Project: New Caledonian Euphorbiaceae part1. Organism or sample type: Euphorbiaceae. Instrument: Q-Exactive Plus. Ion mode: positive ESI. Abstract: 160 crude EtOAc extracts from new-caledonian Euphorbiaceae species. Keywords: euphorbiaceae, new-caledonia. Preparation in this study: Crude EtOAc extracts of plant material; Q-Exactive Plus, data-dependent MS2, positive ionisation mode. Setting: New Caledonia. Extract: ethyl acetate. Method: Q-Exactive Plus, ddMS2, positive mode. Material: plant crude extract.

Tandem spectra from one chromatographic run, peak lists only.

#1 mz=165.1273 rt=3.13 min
57.034  53
67.055  126
69.070  39
79.055  70
81.070  338
83.050  49
91.054  128
93.070  166
95.049  41
95.086  100
97.065  47
105.070  325
107.086  186
109.065  95
109.101  34
115.964  234
116.972  56
119.085  229
120.081  35
121.101  384
123.080  78
123.117  78
133.975  41
137.096  49
142.967  216
147.117  824
148.120  65
165.127  999

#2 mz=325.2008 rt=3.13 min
55.055  330
57.034  575
67.055  487
79.055  312
81.034  694
81.070  460
83.049  231
83.086  420
91.054  210
93.070  400
95.049  422
95.086  334
97.101  894
105.070  249
107.049  376
107.086  431
109.065  999
109.101  316
113.060  458
119.086  248
121.065  446
123.080  651
125.096  870
135.080  312
137.096  289
159.080  314
289.180  427
307.189  453

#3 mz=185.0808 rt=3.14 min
117.980  54
125.060  146
139.075  382
153.054  624
167.070  999
168.074  64
185.081  136

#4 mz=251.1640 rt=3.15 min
67.055  264
69.070  167
79.055  299
81.034  642
81.070  460
83.049  170
83.086  128
91.054  154
93.070  293
95.049  999
95.086  355
105.070  319
107.049  204
107.086  244
109.065  340
109.101  155
117.070  137
119.086  363
121.065  281
121.101  218
123.080  201
131.086  284
135.080  170
145.101  168
149.096  143
187.148  205
233.153  207
251.165  354

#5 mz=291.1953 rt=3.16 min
55.055  278
57.034  321
67.055  414
69.070  277
79.055  315
81.070  728
91.055  262
93.070  463
95.086  396
105.070  412
107.086  405
109.065  339
109.101  454
117.070  230
119.085  549
121.065  436
121.101  335
123.080  321
131.085  400
133.101  259
135.080  632
145.101  432
147.080  392
149.096  656
157.101  240
161.096  251
273.185  430
291.194  999

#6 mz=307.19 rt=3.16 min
55.055  320
57.034  541
64.013  344
67.055  290
79.055  230
81.070  290
83.086  270
91.054  223
93.070  235
95.086  249
97.101  383
107.049  227
107.086  280
109.065  318
109.101  240
119.085  239
121.065  999
123.080  215
125.096  423
133.101  238
135.080  344
151.075  929
159.080  512
163.075  272
177.091  310
233.153  219
289.179  757
307.189  442

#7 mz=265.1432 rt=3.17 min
69.070  143
71.086  62
81.070  84
97.065  999
125.060  119
139.075  75
149.060  46
151.075  50
167.070  409
177.054  113
191.070  64
195.065  323
195.101  71
265.143  99

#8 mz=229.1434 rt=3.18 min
55.019  60
57.034  59
67.055  525
69.070  100
79.054  106
81.034  91
81.070  446
83.086  91
85.065  62
91.054  243
93.070  189
95.086  116
97.065  110
105.070  280
107.086  112
109.101  400
119.085  261
121.101  383
123.117  205
131.085  90
133.101  248
135.023  62
147.116  999
149.096  77
157.101  242
165.127  256
175.111  285
229.142  110

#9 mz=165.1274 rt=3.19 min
55.055  36
57.034  52
67.055  158
69.070  55
79.055  143
81.070  404
83.049  73
91.054  217
93.070  248
95.049  46
95.086  165
97.065  123
105.070  381
107.086  182
109.065  115
115.964  290
116.972  86
119.086  368
121.101  529
123.080  100
123.117  110
133.974  50
137.096  37
142.967  285
147.117  867
148.120  64
165.127  999

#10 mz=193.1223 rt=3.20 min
67.055  226
69.070  123
79.055  204
81.034  260
81.070  216
83.049  79
91.054  347
93.070  192
95.049  199
97.065  244
105.070  488
107.086  113
107.960  82
109.065  212
119.085  290
121.101  87
129.070  177
131.085  192
133.065  403
133.101  599
147.116  930
149.096  269
157.101  690
161.059  439
165.127  103
175.111  999
176.115  83
193.122  678

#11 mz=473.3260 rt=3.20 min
114.092  70
159.080  72
189.163  54
199.111  78
217.122  999
218.125  103
231.137  271
371.256  49

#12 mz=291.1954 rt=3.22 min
55.055  235
57.034  187
67.055  380
69.070  186
79.055  399
81.070  608
91.055  305
93.070  410
95.049  304
95.086  379
105.070  269
107.049  216
107.085  312
109.065  301
109.101  226
119.085  417
121.065  284
121.101  326
131.085  295
133.101  274
135.080  517
145.101  466
147.080  215
149.096  375
157.101  188
161.096  182
273.184  362
291.195  999

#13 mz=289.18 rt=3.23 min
55.055  107
57.034  217
67.055  117
69.070  80
79.055  83
81.070  145
83.086  83
93.070  113
95.086  129
105.070  102
107.049  84
107.086  137
119.085  353
121.065  122
121.101  96
131.085  99
133.101  153
135.080  224
145.101  121
147.080  180
159.080  434
159.116  99
161.096  141
173.096  98
177.091  137
205.159  85
271.169  129
289.179  999

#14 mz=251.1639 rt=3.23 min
55.055  232
67.055  244
69.034  895
79.055  283
81.034  220
81.070  597
83.086  221
93.070  406
95.049  404
95.086  463
97.065  211
97.101  233
105.070  247
107.049  222
107.086  290
109.065  349
119.085  286
121.065  999
123.080  824
131.085  246
135.080  225
145.101  189
149.096  201
163.112  188
187.148  190
195.065  259
233.153  459
251.164  495

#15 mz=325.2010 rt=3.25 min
55.055  261
57.034  682
67.055  352
79.055  328
81.034  471
81.070  458
83.050  247
83.086  329
93.070  422
95.049  724
95.086  286
97.065  251
97.102  580
107.049  295
107.086  436
109.065  411
109.101  319
119.086  329
121.065  999
125.096  603
131.085  242
135.080  552
137.096  270
145.101  266
153.091  400
233.153  241
289.179  603
307.190  482

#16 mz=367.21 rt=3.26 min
54.032  22
69.070  24
114.091  156
130.172  24
349.197  115
367.208  999

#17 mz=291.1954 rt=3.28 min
55.055  317
57.034  322
67.055  504
69.070  255
79.055  468
81.070  776
83.049  274
83.086  276
91.055  325
93.070  565
95.049  482
95.086  402
105.070  423
107.049  290
107.086  458
109.065  435
119.086  484
121.065  440
121.101  341
131.085  358
133.101  332
135.080  745
145.101  414
147.080  397
149.096  588
161.096  371
273.184  438
291.194  999

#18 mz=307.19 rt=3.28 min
55.055  186
57.034  173
67.055  227
69.070  121
79.055  127
81.070  228
83.086  129
91.055  152
93.070  204
95.086  170
97.102  240
107.086  216
109.065  134
109.101  200
119.085  242
121.065  208
125.096  178
131.086  126
133.101  121
135.080  313
147.080  143
151.076  138
159.081  211
163.075  220
271.169  210
289.179  999
290.182  172
307.191  134

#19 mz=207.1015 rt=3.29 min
67.055  219
69.070  111
71.049  76
79.055  137
81.034  70
81.070  82
83.086  230
91.054  191
93.070  142
95.049  90
97.029  94
105.070  173
107.049  467
109.029  999
111.081  102
115.964  125
117.070  93
119.086  124
121.065  152
123.044  111
133.101  198
143.086  179
145.065  69
161.096  433
171.080  142
184.969  175
189.091  352
207.101  133

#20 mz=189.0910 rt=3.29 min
55.018  133
67.055  265
79.055  115
81.034  42
91.054  296
93.070  73
95.049  108
105.070  121
107.049  323
109.028  247
117.070  105
119.086  97
121.028  62
123.044  209
128.062  113
129.070  71
133.065  75
133.101  210
135.044  43
143.085  391
145.064  95
145.101  42
147.044  146
147.080  96
153.070  104
161.096  539
171.080  451
189.091  999

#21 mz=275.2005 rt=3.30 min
55.055  200
67.055  219
69.070  203
79.054  167
81.070  348
83.086  129
91.055  355
93.070  245
95.086  225
105.070  735
107.086  279
109.065  109
109.101  102
117.070  106
119.086  541
121.101  172
123.081  92
131.085  190
133.101  739
145.101  257
147.117  639
149.096  134
159.117  180
161.132  222
163.112  88
173.132  104
257.189  95
275.200  999

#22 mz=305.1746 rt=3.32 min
55.055  233
57.034  101
67.055  204
79.055  248
81.070  228
91.054  95
93.070  206
95.086  322
107.085  286
109.102  100
119.086  213
121.065  178
121.101  165
123.081  283
133.065  177
133.101  197
135.080  439
147.080  196
149.096  102
151.075  999
161.060  254
161.096  199
163.075  199
175.075  761
259.169  320
277.179  302
287.163  758
305.178  173

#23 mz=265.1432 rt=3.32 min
67.055  145
69.070  48
79.055  96
81.070  191
93.070  123
95.049  48
95.086  178
97.065  209
105.070  109
107.049  48
107.086  96
109.101  122
117.070  52
123.080  109
131.085  73
145.101  80
159.117  84
169.101  76
183.116  52
187.111  115
195.065  999
196.068  50
201.127  82
205.122  89
211.111  76
213.076  223
247.132  48
265.143  481

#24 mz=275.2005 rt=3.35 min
55.055  229
67.055  271
69.070  200
79.055  239
81.070  419
83.086  184
91.055  482
93.070  393
95.086  337
105.070  824
107.086  386
109.101  187
117.070  138
119.086  727
121.101  246
131.085  232
133.101  999
134.104  192
145.101  312
147.117  672
148.120  134
149.096  180
159.116  203
161.132  183
163.111  158
173.132  125
257.189  126
275.200  832

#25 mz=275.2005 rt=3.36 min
55.055  215
67.055  268
69.070  218
79.055  217
81.070  420
83.086  165
91.055  467
93.070  321
95.086  305
105.070  841
107.086  370
109.101  179
117.070  129
119.086  784
121.101  235
131.085  265
133.101  999
135.080  104
135.117  108
145.101  319
147.117  787
149.096  177
159.117  211
161.132  223
163.112  145
173.132  122
257.190  146
275.200  993

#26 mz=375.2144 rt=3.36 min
114.091  49
317.172  999
318.176  145
375.214  755

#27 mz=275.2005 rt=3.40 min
55.055  260
67.055  343
69.070  287
79.055  279
81.070  496
83.086  178
91.055  496
93.070  421
95.086  375
105.070  843
107.086  356
109.101  184
117.070  146
119.086  766
121.101  300
131.085  274
133.101  999
134.104  197
135.117  163
145.101  307
147.117  867
148.121  129
149.096  192
159.117  280
161.132  187
163.111  137
173.132  134
275.200  834

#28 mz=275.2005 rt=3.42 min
55.055  213
67.055  290
69.070  250
79.055  231
81.070  436
83.086  161
91.054  435
93.070  349
95.086  321
105.070  711
107.049  114
107.086  322
109.101  154
117.070  123
119.086  744
121.101  230
131.085  296
133.101  809
135.117  121
145.101  272
147.117  818
149.096  165
159.117  235
161.132  224
163.111  114
173.132  162
257.189  158
275.200  999

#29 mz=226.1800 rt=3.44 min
55.055  224
57.070  213
67.055  243
69.070  314
71.086  169
79.055  132
81.070  682
83.086  779
93.070  275
95.086  596
97.065  230
97.101  526
100.076  137
107.086  412
109.101  116
110.096  151
111.080  218
114.091  154
121.101  464
124.112  151
125.096  144
135.117  119
138.127  107
163.148  571
173.132  139
180.174  999
181.158  157
226.180  343

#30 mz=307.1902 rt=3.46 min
55.055  454
67.055  335
81.070  370
83.086  288
91.055  245
93.070  328
95.086  315
97.101  391
105.070  291
107.086  388
119.086  294
121.065  348
123.044  348
125.096  322
133.101  282
135.081  466
137.060  269
145.101  259
149.096  285
159.080  310
161.096  250
163.075  701
177.091  999
201.128  343
219.137  950
271.169  264
289.179  950
307.190  466
